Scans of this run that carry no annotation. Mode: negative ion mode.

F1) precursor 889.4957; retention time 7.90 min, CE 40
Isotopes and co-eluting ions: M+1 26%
78.9573:21 196.0371:23 218.9632:58 218.9901:69 225.1855:43 269.2115:47 422.2314:25 466.2567:100 501.6587:19 825.3497:20

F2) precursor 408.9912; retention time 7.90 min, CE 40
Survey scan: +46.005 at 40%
78.9577:16 156.1174:14 219.1697:100 219.1958:35 230.2180:17 243.1519:14 388.9894:19 408.9916:33

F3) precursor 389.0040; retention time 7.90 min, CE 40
55.0690:8 98.0584:9 138.8901:11 153.9662:9 167.1188:9 175.7995:9 194.1219:8 218.1206:100 348.9914:13

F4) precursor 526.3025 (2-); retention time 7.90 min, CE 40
78.3479:25 78.9576:100 90.0485:29 152.9945:98 218.0776:37 218.1118:89 218.1226:95 224.8694:40 250.4045:24 253.2168:27 267.2330:100 280.4410:25 295.2635:75 381.7447:26 461.6932:26 472.3785:25 526.3058:99

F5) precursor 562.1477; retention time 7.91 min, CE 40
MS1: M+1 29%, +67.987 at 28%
112.9845:12 116.9274:100 133.9234:5 178.1685:7 244.0343:6 290.9469:6 294.0777:5 356.8915:6

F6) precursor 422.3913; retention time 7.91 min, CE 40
78.9578:14 140.0107:4 196.0374:8 214.0477:2 225.1858:100 226.1886:5

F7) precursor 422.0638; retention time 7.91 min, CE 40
78.9578:14 140.0107:4 196.0374:9 225.1858:100 226.1885:2

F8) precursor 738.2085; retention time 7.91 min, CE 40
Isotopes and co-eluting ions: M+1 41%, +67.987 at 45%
59.0128:18 69.8927:9 78.9580:14 112.9846:23 196.0371:23 218.7789:100 269.2143:13 466.2625:18

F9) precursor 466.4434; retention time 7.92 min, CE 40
59.0127:82 78.9578:30 140.0108:11 152.9947:4 196.0374:25 214.0480:12 269.2122:100 270.2148:4

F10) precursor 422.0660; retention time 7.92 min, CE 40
78.9578:13 140.0107:5 196.0372:9 225.1857:100 226.1883:3

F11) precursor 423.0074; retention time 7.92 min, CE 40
78.9578:16 140.0107:5 196.0373:10 214.0479:2 225.1860:100 225.2079:2 226.1889:22

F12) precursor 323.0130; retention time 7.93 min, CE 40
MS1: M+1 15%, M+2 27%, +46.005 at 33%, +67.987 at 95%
78.9579:47 84.0993:25 178.9918:59 198.9966:27 219.0049:27 247.9647:24 254.9887:27 262.9939:33 302.9874:100 307.7581:31

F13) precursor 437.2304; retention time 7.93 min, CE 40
78.9579:16 85.0799:9 110.9853:13 164.9267:25 174.9553:12 225.1861:12 226.1901:20 251.2008:12 252.9904:14 269.2122:100 272.9946:10 292.9991:14 376.9856:12 396.9834:12 437.2369:51

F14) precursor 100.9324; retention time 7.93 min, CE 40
83.9295:1 85.9998:6 97.9704:1 100.9323:100

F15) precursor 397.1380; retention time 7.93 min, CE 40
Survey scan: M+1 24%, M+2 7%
78.9581:2 90.9323:5 115.9191:2 146.9220:5 167.0869:37 192.9277:5 229.0425:2 230.9595:1 233.0048:1 288.9891:1 290.9868:1 356.2824:1 376.9955:1 381.1072:10 397.1385:100

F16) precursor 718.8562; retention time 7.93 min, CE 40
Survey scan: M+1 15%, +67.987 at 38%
69.8811:9 102.9679:9 146.9599:35 160.1938:10 174.9553:100 242.9429:23 253.2176:11 310.9317:30 378.9195:25 399.9610:10

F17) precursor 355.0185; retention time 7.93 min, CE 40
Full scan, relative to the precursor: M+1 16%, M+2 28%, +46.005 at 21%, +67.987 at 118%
117.0050:16 149.8624:13 190.9923:19 210.9991:20 218.8841:30 218.9099:100 220.2500:16 231.0052:29 266.9854:17 314.9887:38 334.9941:32

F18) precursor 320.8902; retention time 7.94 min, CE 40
67.0263:10 82.1169:9 116.9275:100 151.1125:10 156.9884:11 216.9882:15 219.9768:12 220.0230:20 222.0753:10 224.8598:20 240.9896:11 252.9900:16 254.9861:17

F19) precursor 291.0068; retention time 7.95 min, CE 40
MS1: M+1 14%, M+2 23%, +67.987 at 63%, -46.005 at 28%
78.9579:63 87.0079:33 87.0982:25 112.9847:96 117.8711:27 166.9916:67 186.9980:100 202.9928:36 204.9891:70 207.0057:73 230.9870:54 250.9942:47

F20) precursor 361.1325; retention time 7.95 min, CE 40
89.0232:6 93.9815:5 99.8554:5 121.0696:5 145.9688:5 211.8082:4 277.0401:7 300.9897:6 320.9946:6 340.9845:13 345.1005:6 361.1314:100

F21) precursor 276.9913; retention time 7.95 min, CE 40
99.9247:13 117.8340:12 118.8803:12 145.0068:15 145.9296:13 146.9897:12 168.9883:19 181.9289:11 188.9967:17 192.9883:53 205.1585:13 209.0035:19 212.9954:16 216.9901:24 228.9892:23 229.1589:17 233.1535:100 234.1580:33 256.9822:27 276.9907:61

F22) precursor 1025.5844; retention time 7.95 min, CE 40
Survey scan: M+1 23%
78.9578:84 96.9685:6 141.1381:5 152.9946:100 267.2325:53 544.3333:4 560.3007:36 565.3416:4 641.3334:4 1025.5890:29

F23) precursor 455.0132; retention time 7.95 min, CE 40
78.9580:36 90.1027:16 112.9845:23 152.9949:34 175.1730:15 196.0832:17 220.7750:82 225.1855:58 226.1885:100 230.8281:18 290.9860:18 413.0338:15 414.9939:19 434.9991:18 437.2661:16

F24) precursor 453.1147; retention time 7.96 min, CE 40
78.9579:10 79.9559:3 112.9844:100 152.9949:18 180.9721:18 217.8711:14 225.1854:95 227.0321:3 248.9601:39 249.1526:13 285.2426:2 316.9452:4 317.1391:5

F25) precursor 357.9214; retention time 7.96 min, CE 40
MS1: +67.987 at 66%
58.2842:12 87.3526:14 103.9192:13 106.7376:11 113.6061:11 114.2484:11 219.5368:100

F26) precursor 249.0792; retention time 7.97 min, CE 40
79.9563:100 80.9640:3 112.9844:32

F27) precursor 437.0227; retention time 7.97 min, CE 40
78.9579:27 164.9262:31 174.9552:17 232.9136:15 264.9898:14 268.2376:14 269.2113:100 272.9968:13 313.0074:12 396.9883:12

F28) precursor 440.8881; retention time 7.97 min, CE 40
56.0036:26 146.9601:31 174.9549:88 213.1860:39 251.3133:21 304.9133:100 365.9915:24

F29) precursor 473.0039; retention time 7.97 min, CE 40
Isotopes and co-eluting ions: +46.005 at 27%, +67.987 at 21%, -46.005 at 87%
52.9921:56 58.9618:64 126.9933:63 200.8802:100 224.8564:97 364.9899:67

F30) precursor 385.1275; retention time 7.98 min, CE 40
79.9562:6 112.9844:100 180.9721:14 248.9602:12 249.1525:23 317.1397:6

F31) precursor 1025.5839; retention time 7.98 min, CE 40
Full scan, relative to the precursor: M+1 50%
78.9578:85 96.9682:7 152.9949:100 200.2270:5 218.9474:31 267.2328:60 328.2751:4 403.1150:4 560.2990:37 925.1691:5 942.0942:5 1025.5922:32

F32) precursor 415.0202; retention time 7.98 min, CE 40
75.0191:45 88.0970:46 188.9935:44 264.9972:44 374.9912:72 395.0031:58 397.0992:100

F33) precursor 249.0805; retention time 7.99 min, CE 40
79.9562:100 80.9639:4 112.9844:22

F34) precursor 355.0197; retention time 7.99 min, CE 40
50.0699:41 125.0958:100 187.0965:97 210.9996:49 231.0058:52 266.9848:49 314.9852:83 324.0197:47 334.9910:99

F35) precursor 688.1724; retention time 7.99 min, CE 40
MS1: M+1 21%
78.9575:35 83.0025:18 175.9656:21 214.8582:34 221.2664:100 230.8544:26 286.8798:46 304.8912:52 333.0865:21 360.9175:23 481.7662:20 504.3563:22 688.1721:62

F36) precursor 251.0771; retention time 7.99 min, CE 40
79.9561:21 80.9553:3 81.9519:100 81.9600:14 82.9593:3 112.9838:4 114.9880:2 210.9982:2

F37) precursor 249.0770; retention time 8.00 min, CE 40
79.9562:100 80.9638:4 112.9844:19

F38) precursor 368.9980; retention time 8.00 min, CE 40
78.9577:16 90.9913:3 110.9840:9 136.9317:4 164.9263:13 167.0101:6 168.0140:6 174.9548:5 199.1697:47 200.1517:4 200.1729:100 201.1756:11 232.9150:5 244.9812:3 308.9986:3 328.9849:6 368.9983:4

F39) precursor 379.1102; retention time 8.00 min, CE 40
78.9578:18 79.9561:8 118.9647:6 146.9600:52 152.9946:45 174.9551:100 242.9431:22 249.1530:14 379.1115:12

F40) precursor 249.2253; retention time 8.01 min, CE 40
79.9562:100 80.9639:3 112.9843:20 217.8242:4

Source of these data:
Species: Edwardsiella tarda
MS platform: Agilent 6470A
Strain: ATCC 15947
Medium: M9 minimal medium
Time: 5 h
Treatment: exogenous L-arginine
Material: Bacterial cells
Sample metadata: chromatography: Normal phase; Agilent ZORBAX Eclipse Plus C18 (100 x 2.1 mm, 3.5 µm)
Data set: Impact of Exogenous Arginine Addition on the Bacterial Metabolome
